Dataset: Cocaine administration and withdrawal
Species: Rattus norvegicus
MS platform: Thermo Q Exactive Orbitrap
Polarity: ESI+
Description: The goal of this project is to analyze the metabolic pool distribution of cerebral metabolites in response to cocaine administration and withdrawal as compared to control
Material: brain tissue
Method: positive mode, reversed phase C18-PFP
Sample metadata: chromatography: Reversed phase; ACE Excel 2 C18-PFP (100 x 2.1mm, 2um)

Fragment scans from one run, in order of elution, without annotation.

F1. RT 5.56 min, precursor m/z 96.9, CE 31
[55.2] 100
[69.3] 38

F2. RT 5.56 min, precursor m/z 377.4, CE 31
[134.8] 22
[173.0] 20
[195.2] 13
[205.3] 11
[208.0] 16
[209.2] 28
[247.1] 13
[261.5] 12
[302.3] 18
[303.2] 18
[316.6] 12
[321.0] 11
[322.6] 17
[327.2] 15
[331.0] 45
[332.2] 23
[335.0] 13
[344.2] 88
[345.4] 100
[346.1] 14
[348.4] 15
[359.2] 80

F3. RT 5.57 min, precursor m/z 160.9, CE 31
[101.0] 1
[115.1] 1
[117.1] 6
[118.1] 2
[128.0] 7
[129.0] 100
[133.1] 2
[142.1] 3
[143.1] 8
[144.1] 2

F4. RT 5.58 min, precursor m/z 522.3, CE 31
[184.0] 1
[208.2] 3
[209.4] 2
[215.4] 1
[216.6] 10
[288.4] 7
[289.0] 34
[312.7] 1
[360.1] 2
[360.9] 11
[432.9] 12
[461.3] 2
[475.2] 2
[489.3] 5
[490.3] 2
[491.1] 2
[503.4] 7
[504.9] 100
[512.5] 2
[522.7] 5

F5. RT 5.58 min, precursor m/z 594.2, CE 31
[215.4] 3
[216.5] 12
[217.2] 4
[288.9] 85
[350.9] 1
[359.7] 1
[360.3] 7
[361.1] 21
[431.1] 2
[432.2] 6
[433.0] 26
[489.4] 1
[504.0] 7
[504.9] 17
[543.6] 2
[560.4] 7
[561.4] 24
[562.5] 3
[575.2] 2
[576.5] 39
[577.1] 100
[577.7] 1

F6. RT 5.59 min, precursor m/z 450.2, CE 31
[145.0] 20
[215.6] 3
[216.6] 17
[288.3] 6
[289.0] 39
[346.3] 4
[347.4] 4
[361.0] 10
[375.3] 2
[377.3] 2
[390.3] 2
[391.4] 5
[403.1] 5
[417.3] 15
[418.3] 7
[419.2] 5
[421.4] 2
[431.5] 11
[432.4] 21
[433.1] 100
[440.2] 4
[450.4] 2

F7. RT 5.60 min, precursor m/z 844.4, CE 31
[285.3] 2
[311.2] 1
[317.3] 2
[545.5] 8
[547.5] 46
[549.4] 6
[571.5] 3
[573.0] 1
[573.6] 17
[575.6] 2
[599.5] 45
[601.5] 5
[603.3] 1
[715.6] 1
[809.6] 11
[811.6] 2
[825.8] 2
[827.6] 100

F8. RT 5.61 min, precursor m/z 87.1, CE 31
[55.2] 100
[57.1] 9
[69.1] 47

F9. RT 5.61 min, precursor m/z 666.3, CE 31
[216.7] 16
[288.9] 84
[358.6] 1
[360.0] 6
[361.0] 27
[431.6] 6
[432.8] 35
[503.9] 4
[504.9] 24
[575.6] 1
[576.4] 3
[577.0] 13
[648.3] 9
[649.0] 100

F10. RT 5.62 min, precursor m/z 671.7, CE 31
[225.0] 7
[292.0] 13
[303.4] 100
[343.3] 13
[344.2] 11
[352.5] 7
[363.0] 7
[363.7] 10
[367.3] 13
[417.2] 16
[432.8] 16
[433.5] 20
[435.9] 9
[518.9] 8
[599.5] 45
[600.4] 10
[625.6] 11
[639.4] 18
[643.9] 8
[652.8] 84
[653.8] 8
[659.8] 10

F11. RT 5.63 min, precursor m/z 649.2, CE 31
[321.3] 14
[367.4] 12
[373.2] 5
[395.2] 13
[405.5] 25
[421.6] 5
[555.8] 5
[569.8] 11
[589.0] 13
[603.9] 8
[604.7] 11
[615.5] 15
[616.5] 12
[617.4] 12
[618.3] 5
[620.5] 5
[629.7] 6
[630.6] 13
[631.2] 22
[632.0] 9
[647.5] 100
[649.6] 13

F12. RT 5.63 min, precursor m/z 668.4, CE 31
[216.1] 1
[216.8] 6
[217.7] 5
[288.3] 9
[289.0] 46
[290.0] 29
[359.3] 1
[360.7] 14
[361.8] 20
[430.7] 1
[431.6] 5
[432.9] 17
[434.0] 20
[504.2] 3
[505.0] 14
[506.1] 20
[576.3] 2
[577.2] 7
[578.0] 11
[649.5] 33
[650.1] 100
[651.0] 2
